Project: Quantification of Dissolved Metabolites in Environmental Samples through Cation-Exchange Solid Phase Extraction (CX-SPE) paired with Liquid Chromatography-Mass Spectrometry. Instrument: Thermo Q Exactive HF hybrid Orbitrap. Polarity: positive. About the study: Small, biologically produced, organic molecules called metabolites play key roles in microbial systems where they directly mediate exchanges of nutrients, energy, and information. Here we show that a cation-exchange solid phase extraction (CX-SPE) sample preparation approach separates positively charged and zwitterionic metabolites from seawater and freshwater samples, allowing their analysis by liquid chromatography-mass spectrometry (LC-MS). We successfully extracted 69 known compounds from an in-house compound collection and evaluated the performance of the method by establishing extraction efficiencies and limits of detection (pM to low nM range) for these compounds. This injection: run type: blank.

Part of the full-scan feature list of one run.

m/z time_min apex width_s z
163.050 2.25 1.1e5 5 -
172.097 2.25 1.1e5 6 -
168.102 2.25 9.4e4 7 -
103.087 2.25 9.2e4 15 -
187.144 2.25 8.7e4 4 -
188.071 2.25 7.6e4 13 -
224.128 2.25 7.6e4 5 -
139.087 2.25 7.4e4 23 -
116.017 2.25 7.2e4 4 -
217.107 2.25 6.6e4 6 -
182.118 2.25 5.9e4 32 -
196.097 2.25 5.8e4 8 -
145.097 2.25 5.5e4 5 -
190.086 2.25 5.4e4 6 -
208.097 2.25 5.2e4 11 -
199.050 2.25 5.1e4 6 -
184.097 2.25 4.0e4 23 -
226.108 2.25 3.8e4 12 -
315.158 2.25 3.7e4 5 -
167.082 2.25 3.5e4 18 -
149.071 2.25 3.4e4 9 -
167.118 2.25 3.1e4 9 -
252.123 2.25 3.1e4 24 -
202.108 2.25 2.8e4 12 -
237.123 2.25 2.6e4 5 -
119.086 2.25 2.2e4 20 -
142.086 2.27 1.0e5 33 -
101.079 2.27 1.0e5 6 -
154.086 2.27 9.4e4 9 -
186.113 2.27 9.3e4 6 -
187.050 2.27 9.3e4 13 -
210.113 2.27 8.4e4 12 -
183.113 2.27 7.8e4 6 -
181.097 2.27 7.6e4 9 -
141.102 2.27 7.3e4 7 -
169.097 2.27 6.4e4 9 -
227.139 2.27 5.8e4 19 -
88.040 2.27 5.8e4 5 -
106.065 2.27 5.7e4 14 -
202.144 2.27 5.5e4 6 -
225.123 2.27 4.9e4 6 -
195.113 2.27 4.7e4 11 -
83.050 2.27 4.6e4 7 -
216.066 2.27 4.4e4 5 -
406.189 2.27 4.2e4 4 -
198.112 2.27 4.2e4 37 -
190.061 2.27 3.9e4 4 -
128.071 2.27 3.9e4 30 -
223.144 2.27 3.9e4 5 -
209.129 2.27 3.8e4 20 -
167.093 2.27 3.7e4 23 -
240.123 2.27 3.6e4 13 -
197.071 2.27 3.6e4 14 -
186.055 2.27 3.6e4 6 -
161.071 2.27 3.5e4 12 -
182.081 2.27 3.5e4 7 -
216.124 2.27 3.4e4 12 -
84.081 2.27 3.3e4 57 -
244.154 2.27 3.2e4 17 -
120.066 2.27 3.2e4 81 -
242.139 2.27 3.2e4 4 -
329.171 2.27 3.1e4 8 -
115.076 2.27 3.1e4 7 -
222.113 2.27 3.0e4 6 -
302.138 2.27 3.0e4 49 -
235.108 2.27 2.8e4 18 -
157.134 2.27 2.3e4 7 -
394.189 2.28 9.5e4 7 -
163.098 2.28 8.8e4 9 -
192.096 2.28 8.6e4 7 -
315.191 2.28 7.2e4 7 -
359.243 2.28 6.5e4 7 -
247.166 2.28 5.9e4 6 -
281.150 2.28 3.5e4 28 -
139.018 2.28 2.7e4 29 -
227.343 2.28 2.5e4 12 -
190.050 2.30 1.2e5 18 -
246.181 2.30 9.6e4 6 -
422.184 2.30 9.6e4 23 -
421.200 2.30 8.5e4 197 -
233.186 2.30 7.9e4 4 -
578.274 2.30 6.9e4 26 -
506.206 2.30 6.6e4 9 -
198.124 2.30 6.5e4 20 -
438.179 2.30 5.0e4 27 -
298.186 2.30 4.8e4 6 -
329.280 2.30 3.8e4 100 -
245.113 2.30 3.6e4 26 -
360.248 2.30 3.5e4 5 -
153.066 2.30 3.2e4 20 -
215.103 2.30 3.0e4 34 -
258.156 2.30 2.4e4 30 -
110.080 2.30 2.3e4 34 -
251.223 2.30 2.1e4 12 -
137.082 2.30 2.1e4 9 -
124.112 2.31 5.3e4 8 -
315.301 2.31 4.4e4 25 -
391.190 2.31 3.3e4 72 -
150.055 2.31 3.2e4 12 -
73.085 2.31 3.1e4 60 -
439.211 2.31 2.6e4 24 -
155.082 2.31 2.6e4 36 -
524.216 2.31 2.3e4 28 -
150.112 2.33 3.1e4 47 -
195.088 2.33 2.9e4 179 -
336.147 2.35 9.0e4 17 -
339.621 2.35 8.0e4 34 -
505.221 2.35 6.8e4 22 -
119.061 2.35 3.9e4 13 -
252.138 2.35 3.3e4 39 -
477.226 2.35 2.7e4 14 -
132.056 2.35 2.6e4 18 -
261.160 2.35 2.2e4 21 -
656.253 2.36 9.1e4 21 -
461.139 2.36 6.6e4 16 -
193.095 2.36 5.7e4 28 -
447.159 2.36 5.3e4 34 -
140.118 2.36 3.8e4 35 -
226.211 2.36 2.9e4 60 -
67.030 2.36 2.6e4 8 -
330.264 2.36 1.9e4 6 -
230.248 2.38 5.9e4 145 -
136.971 2.38 2.4e4 12 -
73.065 2.39 2.1e4 25 -
446.168 2.41 1.2e5 33 -
229.118 2.41 6.3e4 36 -
382.201 2.41 3.6e4 29 -
252.049 2.41 3.0e4 165 -
657.255 2.41 3.0e4 14 -
96.058 2.41 2.9e4 31 -
163.039 2.41 2.4e4 22 -
315.158 2.41 2.3e4 9 -
126.075 2.41 2.2e4 7 -
252.025 2.41 2.1e4 7 -
149.060 2.41 2.0e4 7 -
279.159 2.41 1.6e4 5 -
505.120 2.42 2.8e4 31 -
170.071 2.42 1.8e4 6 -
126.078 2.45 4.2e4 85 -
89.080 2.45 2.5e4 29 -
156.138 2.45 1.8e4 11 -
105.045 2.47 1.2e5 5 -
141.113 2.47 2.3e4 36 -
179.126 2.47 2.2e4 26 -
550.709 2.49 3.1e4 18 -
113.084 2.49 2.4e4 25 -
134.097 2.49 2.4e4 31 -
532.439 2.49 2.3e4 9 -
220.133 2.49 1.9e4 9 -
164.136 2.49 1.7e4 7 -
251.055 2.50 2.7e4 32 -
114.066 2.50 2.4e4 99 -
172.097 2.50 2.4e4 12 -
227.339 2.50 2.3e4 8 -
225.123 2.50 2.0e4 10 -
139.075 2.50 1.6e4 14 -
143.154 2.52 2.4e4 23 -
100.087 2.52 2.2e4 31 -
209.128 2.52 2.2e4 14 -
330.264 2.52 1.9e4 9 -
161.096 2.52 1.8e4 17 -
319.055 2.52 1.7e4 7 -
273.147 2.52 1.6e4 7 -
503.124 2.53 6.6e4 39 1
475.143 2.53 2.9e4 17 -
123.081 2.53 2.5e4 56 -
411.260 2.53 2.5e4 32 -
399.347 2.53 2.3e4 23 -
61.061 2.53 2.3e4 26 -
144.081 2.53 2.1e4 9 -
362.067 2.53 1.6e4 6 -
259.148 2.53 1.5e4 4 -
212.033 2.55 1.2e5 59 -
89.071 2.55 1.2e5 23 -
65.027 2.55 5.4e4 556 -
224.100 2.55 3.0e4 36 -
316.175 2.55 2.6e4 25 -
217.107 2.55 2.1e4 4 -
289.248 2.55 2.0e4 6 -
420.120 2.56 1.1e5 49 -
445.666 2.56 3.8e4 24 -
366.211 2.56 2.2e4 12 -
406.056 2.56 2.1e4 28 -
234.185 2.56 1.9e4 19 -
506.039 2.56 1.8e4 19 -
663.453 2.56 1.8e4 10 -
121.076 2.56 1.8e4 11 -
213.160 2.58 3.3e4 134 -
512.504 2.58 2.1e4 34 -
251.223 2.58 1.7e4 7 -
292.036 2.59 9.2e4 37 -
467.147 2.59 4.4e4 40 -
474.144 2.59 4.3e4 29 -
113.060 2.59 2.7e4 19 -
422.202 2.59 2.6e4 23 -
209.013 2.59 2.2e4 21 -
175.098 2.59 1.8e4 14 -
273.254 2.61 2.1e4 7 -
237.076 2.61 1.4e4 7 -
579.688 2.63 2.0e4 11 -
105.045 2.64 1.2e5 10 -
94.053 2.64 2.3e4 16 -
388.254 2.64 2.2e4 9 -
136.971 2.64 2.0e4 8 -
403.234 2.64 1.9e4 17 -
61.068 2.64 1.7e4 9 -
252.025 2.64 1.6e4 9 -
158.081 2.66 4.2e4 28 -
155.087 2.66 3.1e4 156 -
369.101 2.66 2.4e4 7 -
216.066 2.66 2.2e4 12 -
167.154 2.66 2.1e4 8 -
302.223 2.66 2.0e4 16 -
115.095 2.66 1.6e4 13 -
421.233 2.67 2.3e4 18 -
246.134 2.67 1.8e4 8 -
493.327 2.67 1.7e4 7 -
211.108 2.67 1.5e4 7 -
202.180 2.69 4.1e4 23 -
227.334 2.69 1.9e4 14 -
131.082 2.69 1.7e4 9 -
421.048 2.70 2.2e4 7 -
314.018 2.70 2.0e4 24 -
75.094 2.70 1.7e4 8 -
149.060 2.70 1.6e4 5 -
132.056 2.72 1.9e4 7 -
318.300 2.72 1.7e4 10 -
188.071 2.72 1.6e4 10 -
218.211 2.74 2.1e4 11 -
506.040 2.74 1.9e4 4 -
255.207 2.74 1.9e4 7 -
82.945 2.74 1.8e4 9 -
288.207 2.75 2.2e4 11 -
340.123 2.75 2.0e4 15 -
432.388 2.75 1.6e4 7 -
680.480 2.77 2.5e4 26 -
313.143 2.77 2.1e4 22 -
136.076 2.77 2.1e4 7 -
235.075 2.77 1.4e4 8 -
445.383 2.78 5.2e4 329 -
294.032 2.78 3.8e4 164 -
173.092 2.78 2.5e4 17 -
150.091 2.78 2.4e4 38 -
151.032 2.78 2.4e4 22 -
407.050 2.80 2.6e4 28 -
179.118 2.80 2.2e4 17 -
136.971 2.80 2.2e4 4 -
194.129 2.80 1.9e4 18 -
226.108 2.80 1.9e4 7 -
358.162 2.80 1.7e4 18 -
180.113 2.80 1.6e4 10 -
328.203 2.80 1.6e4 7 -
158.096 2.85 2.8e4 32 -
254.160 2.85 2.6e4 22 -
590.063 2.85 2.4e4 41 -
228.215 2.85 2.0e4 11 -
308.197 2.85 1.8e4 11 -
400.992 2.86 6.8e4 10 -
466.991 2.86 5.8e4 9 -
680.994 2.86 4.3e4 13 -
427.025 2.86 3.3e4 7 -
126.086 2.86 2.9e4 284 -
341.919 2.86 2.1e4 5 -
189.020 2.88 1.2e5 9 -
181.033 2.88 1.2e5 9 -
151.012 2.88 1.1e5 9 -
357.967 2.88 1.1e5 11 -
442.869 2.88 1.0e5 7 -
444.867 2.88 9.4e4 7 -
678.997 2.88 9.2e4 12 -
519.947 2.88 8.3e4 7 -
517.949 2.88 8.0e4 7 -
101.108 2.88 7.0e4 33 -
279.950 2.88 5.7e4 7 -
191.018 2.88 5.5e4 9 -
339.921 2.88 5.3e4 9 -
221.897 2.88 4.7e4 7 -
386.976 2.88 4.5e4 10 -
620.943 2.88 4.3e4 9 -
445.030 2.88 4.3e4 9 -
192.888 2.88 4.0e4 7 -
546.958 2.88 3.6e4 6 -
403.025 2.88 3.3e4 15 -
544.959 2.88 3.1e4 7 -
271.964 2.88 3.0e4 5 -
140.071 2.88 2.9e4 115 -
130.967 2.88 2.9e4 7 -
456.885 2.88 2.8e4 5 -
145.979 2.88 2.8e4 8 -
473.911 2.88 2.3e4 5 -
251.985 2.88 2.1e4 11 -
384.978 2.89 1.1e5 11 -
103.956 2.89 9.3e4 9 -
237.946 2.89 9.0e4 7 -
464.993 2.89 8.3e4 10 -
343.870 2.89 7.5e4 6 -
239.944 2.89 7.1e4 7 -
277.952 2.89 6.6e4 7 -
418.018 2.89 6.2e4 9 -
219.899 2.89 6.0e4 7 -
315.043 2.89 5.3e4 7 -
152.948 2.89 5.3e4 8 -
504.918 2.89 4.4e4 6 -
194.887 2.89 4.3e4 6 -
305.943 2.89 3.3e4 4 -
459.895 2.89 3.0e4 4 -
288.916 2.89 2.8e4 6 -
317.042 2.89 2.7e4 4 -
209.102 2.89 2.7e4 21 -
486.906 2.89 2.2e4 6 -
622.941 2.89 2.1e4 8 -
185.129 2.89 1.9e4 11 -
157.134 2.89 1.7e4 11 -
443.032 2.91 8.0e4 12 -
185.944 2.91 6.5e4 8 -
397.032 2.91 5.8e4 7 -
359.966 2.91 5.1e4 12 -
105.954 2.91 4.3e4 11 -
297.160 2.91 3.7e4 43 -
229.199 2.91 3.4e4 114 -
232.062 2.91 3.0e4 58 -
121.966 2.91 2.9e4 11 -
154.947 2.91 2.8e4 7 -
138.969 2.91 2.7e4 54 -
461.894 2.91 2.6e4 4 -
444.052 2.91 2.6e4 7 -
180.989 2.91 2.5e4 7 -
312.910 2.91 2.2e4 12 -
182.118 2.91 1.7e4 12 -
457.029 2.92 3.7e4 15 -
608.120 2.92 3.6e4 9 -
119.061 2.92 3.2e4 22 -
148.059 2.92 2.6e4 32 -
586.138 2.92 2.4e4 6 -
144.081 2.92 1.9e4 8 -
312.276 2.94 4.9e4 220 -
206.046 2.94 2.9e4 7 -
382.201 2.94 2.1e4 11 -
97.040 2.95 6.8e4 19 -
207.124 2.95 2.5e4 32 -
289.248 2.95 2.5e4 71 -
536.165 2.95 2.0e4 6 -
215.103 2.97 2.2e4 12 -
112.062 2.99 1.8e4 8 -
73.065 2.99 1.7e4 12 -
194.128 3.00 1.6e4 7 -
381.238 3.02 2.6e4 51 -
175.098 3.02 2.3e4 6 -
410.183 3.02 2.0e4 11 -
167.082 3.02 1.6e4 12 -
165.139 3.03 2.0e4 7 -
121.076 3.03 1.8e4 7 -
193.159 3.03 1.6e4 11 -
217.107 3.05 1.6e4 7 -
252.138 3.08 2.6e4 19 -
258.156 3.08 2.4e4 21 -
663.454 3.08 2.3e4 7 -
288.207 3.08 2.2e4 19 -
302.138 3.08 2.1e4 15 -
329.171 3.08 1.9e4 17 -
202.108 3.08 1.9e4 6 -
366.211 3.08 1.8e4 10 -
143.118 3.08 1.7e4 6 -
105.045 3.09 1.1e5 9 -
512.504 3.09 3.7e4 16 -
411.260 3.09 2.8e4 28 -
302.223 3.09 2.6e4 22 -
234.185 3.09 1.9e4 15 -
168.096 3.09 1.8e4 13 -
145.097 3.09 1.6e4 18 -
188.128 3.09 1.6e4 8 -
216.066 3.11 3.0e4 28 -
172.097 3.11 2.2e4 11 -
255.207 3.11 2.1e4 11 -
218.211 3.11 2.0e4 21 -
110.080 3.11 2.0e4 13 -
277.154 3.11 1.7e4 8 -
230.118 3.11 1.7e4 10 -
175.039 3.13 9.4e4 15 -
148.097 3.13 3.2e4 27 -
247.166 3.13 2.3e4 13 -
439.211 3.13 2.0e4 16 -
227.326 3.13 2.0e4 17 -
474.144 3.14 2.3e4 7 -
82.945 3.14 2.1e4 19 -
131.075 3.16 6.5e4 14 -
153.077 3.16 2.0e4 17 -
204.124 3.16 1.8e4 7 -
212.164 3.16 1.7e4 7 -
96.056 3.19 7.7e4 20 -
108.045 3.19 3.0e4 5 -
226.053 3.19 2.4e4 8 -
175.098 3.19 2.0e4 14 -
288.144 3.19 2.0e4 20 -
156.065 3.19 1.9e4 13 -
185.129 3.19 1.7e4 8 -
156.138 3.19 1.5e4 4 -
370.234 3.19 1.4e4 7 -
319.055 3.19 1.4e4 7 -
112.062 3.20 7.1e4 14 -
